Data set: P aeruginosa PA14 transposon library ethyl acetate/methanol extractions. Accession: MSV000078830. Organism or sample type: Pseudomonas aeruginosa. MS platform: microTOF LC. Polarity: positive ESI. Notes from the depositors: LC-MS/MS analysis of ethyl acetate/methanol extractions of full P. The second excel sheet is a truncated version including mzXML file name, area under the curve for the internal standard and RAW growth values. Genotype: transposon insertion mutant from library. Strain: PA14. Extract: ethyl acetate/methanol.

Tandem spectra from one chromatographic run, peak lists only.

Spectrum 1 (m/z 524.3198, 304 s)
85.031  6
93.065  7
97.067  9
149.011  7
153.132  19
154.135  12
161.016  6
171.140  18
183.093  8
185.838  6
203.098  6
211.132  85
245.106  13
263.046  13
270.189  8
281.120  7
287.115  12
305.118  11
313.127  7
317.130  9
329.124  7
331.153  11
357.193  63
373.228  7
381.261  100
415.239  9
438.218  6
522.312  7

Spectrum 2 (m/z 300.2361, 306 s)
159.068  24
160.072  4
168.080  4
172.076  20
173.083  6
174.083  2
175.064  4
184.077  19
185.083  23
186.090  6
187.092  2
198.089  3
298.218  62
300.233  100

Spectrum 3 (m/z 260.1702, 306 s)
107.064  2
119.069  1
130.067  2
131.077  1
133.106  1
146.065  7
147.070  8
148.075  2
155.071  1
159.071  5
160.090  2
161.049  2
162.110  2
172.073  2
174.063  3
175.065  45
176.063  10
177.072  3
186.057  20
187.093  3
188.069  7
189.078  4
190.076  1
190.991  1
202.087  7
258.149  9
260.168  100

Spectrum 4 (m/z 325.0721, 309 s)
100.022  11
101.019  11
144.051  10
145.055  19
146.028  46
159.069  100
160.076  11
162.054  11
163.029  10
168.084  10
172.069  74
173.085  28
174.035  10
178.035  10
180.048  11
184.075  85
185.081  19
186.089  58
190.028  62
191.041  14
198.093  98
199.106  13
210.091  10
212.103  11
245.104  11
254.154  11
310.223  13
317.087  14

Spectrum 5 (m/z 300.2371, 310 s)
159.069  21
160.073  3
168.082  3
172.076  14
173.080  4
184.076  18
185.083  15
186.094  5
198.092  3
298.219  50
300.234  100

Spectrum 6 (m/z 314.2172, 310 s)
146.060  6
147.068  4
158.059  2
159.068  11
160.075  4
162.055  5
172.080  3
174.056  9
175.064  28
176.072  7
184.077  13
185.020  2
186.062  8
188.072  16
189.076  5
198.092  8
202.090  4
213.101  3
214.093  2
216.108  3
227.097  2
240.143  2
245.110  5
246.116  2
263.118  3
298.223  2
312.210  5
314.213  100

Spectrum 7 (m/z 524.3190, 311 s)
153.127  10
154.136  5
169.049  8
171.141  13
182.999  5
187.061  6
203.012  6
211.134  60
223.057  7
227.093  5
239.120  5
245.110  7
263.118  13
266.161  5
287.117  7
298.220  8
306.217  6
309.101  6
331.132  5
357.189  100
358.182  11
374.154  6
381.262  70
382.248  6
409.166  12
433.253  5
434.253  6
520.873  6

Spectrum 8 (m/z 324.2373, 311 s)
70.995  7
120.052  7
145.047  9
146.030  9
159.068  34
160.081  46
170.061  4
172.077  100
173.086  26
183.069  15
184.077  45
185.085  21
186.087  10
190.032  26
191.115  8
198.091  55
199.098  20
200.099  11
210.093  9
212.110  9
224.106  5
225.114  16
226.124  7
229.085  6
252.125  6
254.164  7
303.835  6
316.746  4

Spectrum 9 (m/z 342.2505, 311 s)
93.127  10
107.051  11
143.081  7
145.055  8
158.054  7
159.069  100
160.077  13
162.057  10
163.065  9
172.076  26
174.062  7
175.061  13
183.068  17
184.081  14
185.083  21
186.066  10
198.090  9
200.106  34
211.103  9
212.114  15
214.087  10
228.139  8
240.132  10
244.140  22
258.145  9
300.245  9
324.234  16
340.230  21

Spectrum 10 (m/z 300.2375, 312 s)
158.063  1
159.069  17
160.073  2
168.082  2
172.077  14
173.081  3
184.075  15
185.082  10
186.089  4
198.093  1
298.218  44
300.234  100

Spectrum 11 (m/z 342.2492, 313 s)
158.088  4
159.068  54
160.072  10
162.056  9
172.074  16
173.083  11
175.061  11
182.104  5
183.068  4
184.072  9
185.074  4
186.098  5
188.074  10
198.088  18
199.095  7
200.105  10
210.098  9
212.109  4
224.115  5
228.141  6
231.115  5
238.155  4
244.133  7
268.171  4
282.191  4
324.231  10
340.234  6
342.245  100

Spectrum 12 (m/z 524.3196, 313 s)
112.987  5
127.044  6
146.093  5
153.130  4
154.128  9
168.031  6
169.040  4
185.011  4
187.065  7
203.023  5
209.085  6
211.133  86
219.019  5
243.138  4
245.113  11
263.124  7
313.133  7
317.135  8
327.153  4
331.119  6
335.133  5
349.139  7
357.188  64
376.351  8
381.264  100
382.269  6
410.172  6
415.243  8

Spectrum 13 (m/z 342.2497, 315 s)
97.067  12
120.045  11
136.116  10
158.059  17
159.068  100
160.080  28
161.081  10
162.055  16
171.069  9
171.135  13
172.078  62
176.080  10
184.072  34
186.093  39
187.066  9
188.074  16
189.083  10
196.080  14
197.090  8
198.089  20
200.115  17
228.150  10
239.135  11
243.069  8
244.133  9
246.149  10
324.232  63
340.227  27

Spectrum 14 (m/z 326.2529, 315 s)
101.025  3
120.044  3
145.055  3
146.030  13
158.054  4
159.069  22
160.075  4
168.081  4
172.077  54
173.081  14
184.074  18
185.085  11
186.095  7
188.081  3
190.033  13
191.028  3
197.086  3
198.091  18
199.098  12
209.080  3
211.100  3
212.109  3
219.067  3
225.111  5
226.008  3
226.124  7
324.233  58
326.248  100

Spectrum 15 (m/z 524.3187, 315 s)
85.032  21
169.048  10
171.141  10
173.007  9
176.995  7
183.002  10
191.022  8
196.104  6
203.026  10
211.131  63
245.102  14
263.044  6
263.116  7
269.101  6
273.068  6
287.118  13
305.124  19
309.124  6
329.116  7
331.143  7
335.121  8
357.189  98
381.261  100
382.265  8
391.164  7
409.180  10
415.236  13
433.252  8

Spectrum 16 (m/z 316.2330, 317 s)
116.049  5
120.047  4
130.064  9
146.062  15
147.067  7
158.062  9
159.069  72
160.073  7
162.056  15
170.103  4
172.076  22
173.082  7
174.058  9
175.064  34
176.069  6
184.076  4
186.090  29
188.072  20
189.079  5
198.093  3
200.104  9
202.083  4
203.096  4
210.086  4
227.092  3
244.130  4
298.216  11
314.212  100

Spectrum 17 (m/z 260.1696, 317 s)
130.079  2
146.061  9
147.069  11
148.072  3
161.859  2
175.064  49
176.067  8
186.059  6
187.060  4
188.070  19
189.079  5
190.085  2
192.068  2
200.109  4
258.148  9
260.167  100

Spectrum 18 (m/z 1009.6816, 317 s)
83.055  2
85.031  2
129.055  6
135.118  7
147.069  4
153.055  3
153.129  57
154.133  5
171.064  3
171.139  100
172.143  13
189.149  38
190.151  4
201.076  2
239.092  9
257.106  4
275.116  7
293.124  15
294.128  2
323.260  2
341.270  13
342.267  4
359.279  22
360.285  6

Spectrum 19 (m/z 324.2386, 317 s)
70.069  6
95.074  8
99.023  5
100.022  5
130.064  7
146.028  11
159.069  31
160.069  12
170.103  6
172.070  65
173.072  5
180.051  8
183.065  10
184.078  41
185.082  13
186.100  6
190.033  24
191.032  6
198.091  47
198.184  5
199.102  6
200.103  9
201.012  5
210.095  8
211.094  6
224.126  5
295.208  8
324.235  100

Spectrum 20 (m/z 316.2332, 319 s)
130.069  4
146.061  16
147.072  4
148.041  2
158.059  4
159.069  68
160.072  12
162.055  18
163.056  2
170.096  4
172.075  9
174.057  14
175.065  45
176.072  6
186.090  14
188.073  21
189.079  7
198.094  4
202.090  5
209.082  4
214.094  6
216.105  2
227.094  3
230.118  3
245.108  6
257.173  2
298.222  9
314.214  100

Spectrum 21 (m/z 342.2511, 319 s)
138.918  14
146.062  17
158.057  23
159.066  100
160.084  23
162.056  30
165.143  14
172.074  48
173.083  70
175.063  16
184.078  71
186.054  46
188.065  17
189.076  15
197.081  22
198.090  28
199.094  20
200.064  15
201.075  13
214.095  14
224.114  14
228.140  25
238.118  23
244.126  13
252.155  13
271.185  13
324.225  20
340.233  83

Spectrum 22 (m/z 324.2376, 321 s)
75.047  3
100.021  6
145.055  6
146.028  11
158.064  8
159.069  45
160.077  24
161.081  6
162.061  6
172.074  100
173.076  14
182.088  4
183.065  6
184.077  42
185.083  35
186.092  21
187.083  5
190.031  12
198.092  41
199.097  9
211.089  3
212.102  7
224.115  4
238.124  11
240.145  3
256.169  3
284.233  4
286.792  4

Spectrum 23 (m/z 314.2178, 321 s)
146.061  11
147.068  9
158.062  5
159.069  20
162.055  10
170.100  16
172.072  12
174.057  15
175.062  59
176.071  8
182.106  3
183.068  4
184.076  5
188.070  34
189.074  8
198.092  12
199.071  4
200.103  5
202.089  12
221.096  4
226.113  3
227.090  6
263.119  4
268.206  7
272.173  4
296.194  7
312.205  9
314.214  100

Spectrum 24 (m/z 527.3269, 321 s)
129.092  12
161.154  15
171.110  13
186.055  11
187.059  23
196.081  13
211.133  100
229.152  13
239.168  12
242.155  21
268.171  13
286.198  10
353.139  12
357.183  92
358.193  13
358.670  16
381.261  92
382.266  25
383.257  14
385.194  13
389.874  12
411.200  16
412.223  12
482.965  12
509.315  36
510.314  11
524.254  37
525.250  16

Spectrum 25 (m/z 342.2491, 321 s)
130.064  7
156.096  6
158.060  10
159.070  42
160.070  12
162.057  13
172.078  43
175.063  29
176.067  14
184.085  12
185.079  7
186.059  25
187.053  7
196.072  6
198.091  14
199.100  5
200.111  21
201.111  6
224.009  6
227.101  7
242.115  7
244.134  7
261.171  6
282.190  6
300.222  6
324.235  19
340.232  18
342.245  100

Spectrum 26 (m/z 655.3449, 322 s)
129.063  3
240.106  3
260.173  3
301.173  3
314.191  4
326.242  5
327.233  3
336.370  3
342.241  3
346.231  3
363.297  3
388.039  3
443.961  5
563.171  3
630.845  4
653.417  7
655.336  100

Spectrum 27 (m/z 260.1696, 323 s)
117.061  2
130.064  3
133.047  2
134.056  2
146.057  6
147.070  9
149.090  2
159.067  3
160.088  2
172.070  2
173.067  2
174.057  2
175.063  44
176.064  11
186.057  6
188.072  12
189.081  2
202.088  2
216.115  2
258.150  2
260.166  100

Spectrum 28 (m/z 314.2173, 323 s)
115.063  3
132.042  2
146.062  18
147.067  13
154.065  2
159.067  15
162.053  3
174.060  9
175.063  43
176.068  11
177.072  5
186.054  6
188.073  22
189.071  7
192.067  6
198.094  2
199.103  3
200.064  5
202.085  7
210.097  2
212.075  3
216.101  3
245.104  3
259.187  3
286.220  2
296.205  2
312.197  15
314.215  100

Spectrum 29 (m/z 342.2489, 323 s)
109.098  9
130.064  10
132.049  13
156.057  10
158.060  25
159.066  100
160.077  19
162.054  37
172.079  82
173.082  28
175.067  16
176.073  9
185.069  11
186.084  17
187.104  10
188.070  18
196.077  13
198.094  26
200.109  20
210.058  10
214.126  9
216.105  9
226.123  19
256.179  11
268.165  11
270.179  10
324.234  33
340.224  33

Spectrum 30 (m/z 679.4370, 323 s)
85.028  7
97.067  5
111.044  14
113.061  7
125.097  7
129.054  8
135.116  28
147.063  8
153.058  6
153.130  66
154.127  6
163.149  59
164.151  9
171.061  7
171.139  85
172.140  14
181.161  100
182.164  22
189.150  5
199.167  95
200.175  12
201.075  15
239.095  14
240.096  9
257.099  11
258.105  7
275.112  10
293.127  14

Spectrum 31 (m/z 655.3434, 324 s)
71.092  47
158.993  58
167.148  40
171.135  58
186.090  45
189.102  64
199.118  49
201.021  53
229.162  36
256.159  35
281.142  56
294.168  38
314.254  49
343.256  45
355.311  53
365.146  42
381.262  100
553.233  42
619.625  58
653.430  98

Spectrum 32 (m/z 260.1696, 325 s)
144.120  2
146.063  6
147.068  9
148.041  2
148.095  3
158.062  2
159.068  3
172.078  3
175.064  43
176.069  9
180.087  2
184.078  2
186.053  16
187.074  3
188.071  7
189.081  7
200.109  3
202.088  5
203.050  2
214.086  2
214.156  2
216.096  2
258.151  10
260.166  100

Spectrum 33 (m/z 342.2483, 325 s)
105.036  12
146.054  11
158.062  27
159.068  60
160.069  28
162.054  44
172.073  80
173.082  42
174.077  12
175.068  34
177.064  17
184.071  22
186.089  23
188.069  40
198.093  100
199.100  16
200.109  13
201.078  11
202.085  12
215.122  11
217.099  12
225.117  15
229.162  12
244.139  19
258.157  11
284.228  13
324.237  44
340.235  20

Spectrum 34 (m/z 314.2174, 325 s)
82.981  10
86.105  7
133.047  7
146.062  54
147.065  28
158.070  7
159.074  17
162.051  14
172.077  22
173.081  10
174.053  27
175.062  100
176.074  23
182.103  12
185.083  14
186.055  40
188.070  60
189.068  12
190.067  7
198.111  7
199.060  13
200.107  7
202.085  18
203.095  10
207.047  8
210.086  8
296.205  9
312.224  36

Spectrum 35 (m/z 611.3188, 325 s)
83.051  54
148.048  46
153.022  60
198.103  44
199.172  44
203.013  52
253.107  54
276.152  52
294.058  60
308.160  58
327.244  42
359.178  82
360.132  44
379.169  26
443.277  46
609.400  100

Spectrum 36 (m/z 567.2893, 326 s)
105.068  2
132.085  2
196.081  3
270.199  2
288.207  2
308.160  2
311.289  2
369.176  2
413.207  2
415.270  3
564.836  3
565.365  5
567.282  100

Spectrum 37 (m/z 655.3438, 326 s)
111.124  5
123.116  6
217.146  6
229.065  7
229.142  4
289.214  3
308.148  4
313.272  4
357.175  3
395.165  6
402.190  6
404.187  6
475.111  4
511.404  6
653.445  6
655.335  100

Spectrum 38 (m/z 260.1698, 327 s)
116.049  3
118.063  4
119.076  5
144.081  3
146.059  8
147.064  20
148.067  5
158.062  3
159.072  7
160.067  4
162.094  4
175.062  100
176.069  15
184.076  2
186.054  34
187.056  5
188.071  28
189.078  12
200.089  8
207.047  4
216.930  5
217.137  4
248.132  3
258.146  11

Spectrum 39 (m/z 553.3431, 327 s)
172.087  9
177.004  14
197.091  9
203.095  7
211.132  68
221.062  8
231.998  8
237.146  10
245.109  17
263.047  11
287.180  9
311.042  9
321.196  8
329.150  8
333.186  8
335.132  9
357.188  94
358.193  27
385.213  20
389.270  8
390.743  10
407.276  100
408.277  36
409.170  9
409.288  17
429.509  8
481.439  8
551.350  11

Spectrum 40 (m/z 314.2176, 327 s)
86.099  9
100.999  6
133.054  8
146.059  13
147.068  18
158.054  6
159.069  8
160.084  5
162.053  14
170.102  6
174.054  17
175.065  100
176.068  34
186.060  45
188.073  65
189.078  15
192.209  7
199.064  6
200.074  10
202.085  35
203.095  15
204.074  6
212.064  7
216.105  5
245.115  7
296.194  10
298.204  7
312.202  29

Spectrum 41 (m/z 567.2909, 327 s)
111.037  34
133.084  52
145.101  57
148.087  38
153.124  41
156.073  47
177.013  43
190.076  45
201.075  66
211.149  53
226.113  38
260.101  33
261.171  52
271.190  43
273.036  60
291.180  43
349.197  33
393.128  45
526.341  33
564.730  59
565.366  100

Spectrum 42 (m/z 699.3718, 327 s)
87.048  40
153.124  51
154.049  26
163.150  37
191.079  27
211.121  29
240.091  36
276.152  26
315.111  51
323.129  48
342.146  26
357.175  36
375.251  26
390.970  48
409.305  100
503.232  27
513.118  48
555.338  26
568.493  29
574.390  45
666.178  37
697.271  30
697.449  30

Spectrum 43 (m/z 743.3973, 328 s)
142.944  54
149.043  85
164.023  85
165.020  51
171.110  63
235.105  54
240.096  63
242.095  63
244.172  73
260.152  66
310.110  56
347.068  100
381.265  83
382.260  80
419.933  46
421.279  56
507.258  51
554.342  68
575.313  44
578.276  66
603.546  46
655.332  49
740.505  41
741.469  54

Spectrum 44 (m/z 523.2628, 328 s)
81.071  14
84.094  21
89.063  16
98.068  21
112.081  20
135.113  22
149.136  14
153.139  21
154.144  14
169.139  14
171.135  25
187.065  16
203.095  18
240.126  15
260.173  14
301.173  16
312.190  13
355.154  14
357.175  18
363.139  13
367.109  18
381.238  14
509.299  21
520.857  23
521.341  100

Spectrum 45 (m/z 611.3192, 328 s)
103.040  90
106.077  71
127.065  76
135.113  74
170.094  57
263.039  57
289.117  88
297.237  83
305.135  64
307.030  55
315.125  62
393.216  45
576.821  69
607.907  52
609.389  100

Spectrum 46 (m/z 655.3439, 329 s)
89.069  1
99.049  1
111.118  1
153.125  1
167.140  1
191.071  1
199.092  1
221.081  1
262.090  1
288.186  1
299.958  1
308.328  1
314.221  1
329.185  1
439.274  1
446.114  1
477.212  1
511.412  2
512.399  1
623.551  1
652.391  1
653.432  2
655.336  100

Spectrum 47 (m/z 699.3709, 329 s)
149.043  4
191.075  4
193.067  4
217.081  3
281.132  5
282.169  4
315.096  6
340.922  3
355.119  4
409.292  4
423.298  3
555.379  4
621.674  4
697.473  4
699.363  100

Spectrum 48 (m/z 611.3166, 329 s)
124.983  74
171.102  45
203.041  88
223.067  64
231.891  57
285.218  67
321.236  95
327.141  95
328.318  57
329.127  79
466.193  83
472.171  79
573.551  50
577.328  45
608.130  33
609.394  100
609.765  45

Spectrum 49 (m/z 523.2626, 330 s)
69.080  4
93.065  5
94.076  3
105.075  5
149.134  7
150.131  4
153.128  9
154.128  6
167.146  6
168.147  9
171.135  11
175.110  3
177.132  3
189.146  3
241.125  3
248.937  3
259.136  3
260.174  3
263.215  3
321.242  3
323.142  3
341.204  3
373.143  3
521.332  9
523.256  100

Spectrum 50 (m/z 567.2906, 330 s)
103.021  47
105.070  51
106.077  43
117.994  70
147.042  53
156.073  45
219.086  49
240.166  70
329.139  43
380.165  38
391.374  49
393.179  47
401.259  66
418.003  43
421.307  94
432.236  55
526.313  40
564.353  79
565.362  100

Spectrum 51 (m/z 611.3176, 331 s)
147.065  38
201.003  51
275.136  59
294.004  32
299.097  41
311.301  35
327.141  28
331.165  41
341.204  34
402.396  51
410.194  31
424.242  32
510.998  31
549.835  41
608.081  28
609.398  100
